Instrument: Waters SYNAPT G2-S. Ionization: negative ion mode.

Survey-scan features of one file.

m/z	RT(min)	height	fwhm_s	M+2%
442.183	6.57	2.8e4	20	-
425.139	6.57	2.6e4	17	-
526.265	6.57	9.5e3	20	-
225.112	6.57	8.0e3	34	-
445.183	6.57	7.2e3	17	-
629.341	6.57	6.2e3	17	-
429.170	6.57	4.2e3	17	-
505.257	6.57	3.9e3	25	-
295.162	6.57	3.4e3	22	-
423.160	6.57	3.1e3	17	-
539.275	6.57	2.7e3	20	-
674.308	6.57	2.4e3	24	-
387.233	6.57	1.7e3	22	-
352.082	6.65	3.1e5	16	-
272.127	6.65	5.1e4	16	-
467.185	6.65	3.6e4	20	-
415.191	6.65	2.9e4	16	-
511.245	6.65	1.9e4	16	-
215.128	6.65	1.2e4	12	-
405.258	6.65	9.8e3	16	-
463.226	6.65	9.7e3	20	-
509.230	6.65	9.4e3	16	-
181.122	6.65	5.2e3	16	-
553.291	6.65	3.6e3	20	-
331.135	6.65	3.1e3	16	-
237.110	6.65	2.8e3	12	-
643.357	6.65	2.6e3	16	-
483.179	6.65	2.2e3	16	-
521.192	6.65	1.8e3	32	-
367.207	6.65	1.5e3	20	-
528.254	6.71	5.3e4	17	11
350.066	6.71	2.4e4	12	-
526.239	6.71	2.2e4	17	-
441.170	6.71	1.6e4	17	-
427.191	6.71	1.5e4	17	-
507.213	6.71	4.2e3	17	-
487.246	6.71	4.0e3	20	-
551.239	6.71	3.8e3	17	-
524.150	6.71	3.3e3	32	-
379.207	6.71	3.1e3	37	-
383.167	6.71	2.9e3	12	-
495.176	6.71	2.5e3	50	-
671.387	6.71	2.3e3	37	-
553.254	6.71	1.9e3	29	-
373.255	6.71	1.6e3	32	-
497.231	6.77	4.5e4	20	-
435.217	6.77	2.4e4	20	-
413.212	6.77	1.3e4	24	-
271.153	6.77	9.8e3	12	-
481.199	6.77	9.1e3	15	-
519.213	6.77	7.4e3	17	-
462.279	6.77	5.4e3	20	-
457.199	6.77	5.4e3	20	-
293.135	6.77	3.5e3	29	-
249.110	6.77	3.4e3	15	-
335.182	6.77	2.8e3	15	-
405.207	6.77	2.6e3	15	-
441.133	6.77	2.2e3	29	-
346.165	6.77	2.0e3	29	-
425.211	6.77	1.7e3	20	-
503.183	6.77	1.7e3	29	-
565.291	6.85	3.7e4	17	-
429.206	6.85	2.4e4	17	-
227.127	6.85	9.2e3	29	-
459.216	6.85	5.9e3	34	-
581.287	6.85	4.9e3	25	-
507.252	6.85	4.6e3	20	-
451.188	6.85	4.3e3	24	-
625.346	6.85	4.0e3	20	-
488.184	6.85	2.7e3	32	-
349.198	6.85	1.7e3	37	-
595.263	6.85	1.7e3	64	-
252.570	6.85	1.5e3	25	-
641.340	6.85	1.4e3	37	-
495.215	6.91	1.6e5	17	-
511.210	6.91	9.3e4	20	5
331.173	6.91	5.1e4	20	-
567.307	6.91	2.8e4	20	8
417.207	6.91	1.8e4	22	-
446.284	6.91	1.6e4	17	-
367.135	6.91	1.3e4	20	-
467.258	6.91	9.9e3	17	-
280.619	6.91	5.4e3	34	-
583.301	6.91	5.3e3	20	-
439.189	6.91	3.6e3	29	-
431.222	6.91	2.5e3	29	-
451.153	6.91	1.5e3	13	-
511.282	6.99	7.9e4	17	-
367.153	6.99	5.2e4	22	-
509.193	6.99	4.6e4	13	-
469.219	6.99	1.4e4	17	-
624.326	6.99	1.2e4	20	-
497.268	6.99	1.1e4	17	-
403.242	6.99	9.9e3	37	-
579.268	6.99	8.1e3	22	-
441.205	6.99	5.3e3	29	-
251.125	6.99	4.0e3	13	-
539.276	6.99	3.3e3	22	-
333.166	6.99	2.4e3	22	-
443.220	6.99	2.2e3	45	-
